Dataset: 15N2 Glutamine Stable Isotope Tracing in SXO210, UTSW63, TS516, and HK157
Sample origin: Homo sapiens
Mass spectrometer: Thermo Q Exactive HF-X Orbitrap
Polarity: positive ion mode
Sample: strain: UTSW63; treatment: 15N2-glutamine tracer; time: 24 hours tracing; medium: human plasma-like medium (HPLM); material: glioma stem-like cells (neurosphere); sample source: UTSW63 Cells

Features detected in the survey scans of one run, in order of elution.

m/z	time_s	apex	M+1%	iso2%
160.096	824	3.4e4	-	-
387.149	824	3.1e4	-	-
317.003	824	3.0e4	-	-
378.873	824	2.6e4	-	-
438.883	824	2.5e4	-	-
165.050	825	2.4e5	-	-
198.000	825	2.3e5	-	-
118.068	825	4.9e4	-	-
477.872	825	4.6e4	-	-
316.954	825	4.1e4	-	-
107.085	825	3.1e4	-	-
228.195	825	2.6e4	-	-
319.930	825	2.1e4	-	-
205.047	826	1.2e5	-	-
512.841	826	4.3e4	-	-
826.713	826	4.1e4	-	-
240.094	826	4.1e4	-	-
186.039	826	3.4e4	-	-
371.118	826	2.9e4	-	-
163.075	826	2.1e4	-	-
136.075	826	1.9e4	-	-
112.086	827	1.6e5	-	-
517.863	827	3.4e4	-	-
147.076	827	2.5e4	-	-
337.932	827	2.5e4	-	-
158.921	827	2.4e4	-	-
370.120	828	4.4e4	-	-
299.942	828	3.6e4	-	-
553.831	828	3.0e4	-	-
169.001	828	2.6e4	-	-
432.886	828	2.6e4	-	-
90.037	828	2.5e4	-	-
239.138	828	2.5e4	-	-
105.074	828	2.1e4	-	-
373.953	828	1.8e4	-	-
376.837	829	5.2e4	-	-
168.945	829	3.9e4	-	-
434.866	829	3.8e4	-	-
416.912	829	3.5e4	-	-
439.838	829	2.4e4	-	-
455.813	829	2.3e4	-	-
448.834	829	2.1e4	-	-
390.981	829	2.1e4	-	-
409.920	831	1.1e5	-	-
163.017	831	9.1e4	-	-
74.097	831	8.6e4	-	-
293.933	831	7.7e4	-	-
224.797	831	6.5e4	-	-
262.977	831	4.9e4	-	-
545.996	831	3.1e4	-	-
260.906	831	3.1e4	-	-
313.112	831	3.0e4	-	-
186.081	831	2.9e4	-	-
353.954	832	1.2e5	-	-
162.075	832	8.1e4	-	-
465.141	832	6.6e4	-	-
180.044	832	5.6e4	-	-
536.858	832	4.7e4	-	-
151.115	832	3.3e4	-	-
160.060	832	3.0e4	-	-
185.987	832	2.9e4	-	-
454.867	832	2.2e4	-	-
240.994	833	4.6e4	-	-
124.085	833	3.5e4	-	-
676.798	833	3.1e4	-	-
388.226	833	2.9e4	-	-
280.982	834	1.2e5	-	-
496.866	834	8.1e4	-	-
233.967	834	5.0e4	-	-
164.091	834	4.0e4	-	-
193.133	834	3.3e4	-	-
356.068	834	3.1e4	-	-
138.054	834	2.4e4	-	-
180.981	834	2.4e4	-	-
225.060	834	2.1e4	-	-
77.617	834	1.9e4	-	-
189.073	835	1.4e5	-	-
317.987	835	8.2e4	-	-
128.070	835	6.6e4	-	-
370.981	835	5.3e4	-	-
138.058	835	4.8e4	-	-
338.907	835	4.3e4	-	-
228.231	835	4.1e4	-	-
178.035	835	3.9e4	-	-
393.946	836	2.2e5	-	-
311.943	836	1.4e5	-	-
461.899	836	5.8e4	-	-
200.058	836	5.3e4	-	-
216.979	836	2.8e4	-	-
299.922	836	2.4e4	-	-
224.128	836	2.2e4	-	-
536.816	836	2.2e4	-	-
171.137	836	2.1e4	-	-
379.899	836	2.0e4	-	-
170.128	838	2.8e5	-	-
373.097	838	5.4e4	-	-
224.062	838	3.7e4	-	-
195.122	838	3.6e4	-	-
252.048	838	3.4e4	-	-
373.943	838	2.4e4	-	-
512.772	838	1.9e4	-	-
136.061	839	1.7e5	-	-
438.839	839	1.1e5	-	-
358.959	839	6.9e4	-	-
122.106	839	6.5e4	-	-
285.068	839	5.6e4	-	-
339.969	839	5.5e4	-	-
376.970	839	5.1e4	-	-
265.007	839	4.1e4	-	-
139.050	839	3.5e4	-	-
89.086	839	2.7e4	-	-
222.999	839	2.6e4	-	-
82.945	839	2.5e4	-	-
381.078	839	2.3e4	-	-
177.086	839	2.0e4	-	-
214.090	840	7.2e4	-	-
398.849	840	3.2e4	-	-
466.139	840	3.1e4	-	-
105.042	840	2.5e4	-	-
573.825	840	2.3e4	-	-
628.380	840	2.1e4	-	-
227.060	841	1.2e5	-	-
570.788	841	5.9e4	-	-
357.980	841	5.0e4	-	-
98.060	841	4.2e4	-	-
120.047	841	3.3e4	-	-
127.050	841	2.0e4	-	-
187.126	842	5.1e4	-	-
204.097	842	3.6e4	-	-
268.131	842	3.2e4	-	-
246.889	842	3.1e4	-	-
300.939	842	3.1e4	-	-
239.138	842	2.3e4	-	-
112.112	842	2.2e4	-	-
180.903	842	2.2e4	-	-
351.936	843	2.0e5	-	-
114.073	843	1.8e5	-	-
554.814	843	8.8e4	-	-
119.089	843	8.2e4	-	-
186.123	843	4.5e4	-	-
345.086	843	3.7e4	-	-
222.087	843	3.2e4	-	-
658.787	843	2.6e4	-	-
542.813	843	2.5e4	-	-
281.966	845	1.4e5	-	-
95.085	845	9.2e4	-	-
125.071	845	6.7e4	-	-
199.038	845	6.4e4	-	-
94.045	845	5.8e4	-	-
247.003	845	3.2e4	-	-
186.081	845	3.2e4	-	-
82.026	845	2.5e4	-	-
118.110	845	2.4e4	-	-
107.085	845	2.3e4	-	-
114.055	846	7.0e4	-	-
145.007	846	5.5e4	-	-
419.314	846	5.2e4	-	-
383.216	846	4.4e4	-	-
171.132	846	3.7e4	-	-
588.799	846	3.6e4	-	-
85.051	846	3.4e4	-	-
237.993	846	3.2e4	-	-
75.056	847	6.2e4	-	-
371.117	847	2.9e4	-	-
293.987	848	9.0e4	-	-
223.080	848	4.6e4	-	-
112.075	848	4.3e4	-	-
352.936	848	3.6e4	-	-
317.004	848	3.1e4	-	-
297.099	848	2.9e4	-	-
163.037	848	2.3e4	-	-
387.149	848	2.3e4	-	-
194.117	849	1.2e5	-	-
239.026	849	1.0e5	-	-
144.065	849	5.7e4	-	-
331.943	849	4.4e4	-	-
460.821	849	3.5e4	-	-
132.084	849	3.0e4	-	-
210.929	849	2.9e4	-	-
558.810	849	2.8e4	-	-
158.081	849	2.5e4	-	-
511.855	849	2.2e4	-	-
179.060	850	1.6e5	-	-
298.993	850	1.2e5	-	-
185.050	850	4.9e4	-	-
122.085	850	4.8e4	-	-
297.081	850	4.7e4	-	-
434.866	850	4.1e4	-	-
454.876	852	4.6e4	-	-
394.874	852	4.5e4	-	-
176.875	852	4.4e4	-	-
299.060	852	4.1e4	-	-
403.181	852	3.6e4	-	-
276.907	852	3.1e4	-	-
93.070	852	3.1e4	-	-
513.892	852	2.9e4	-	-
365.206	852	2.9e4	-	-
355.010	852	2.8e4	-	-
250.038	852	2.2e4	-	-
390.980	852	1.9e4	-	-
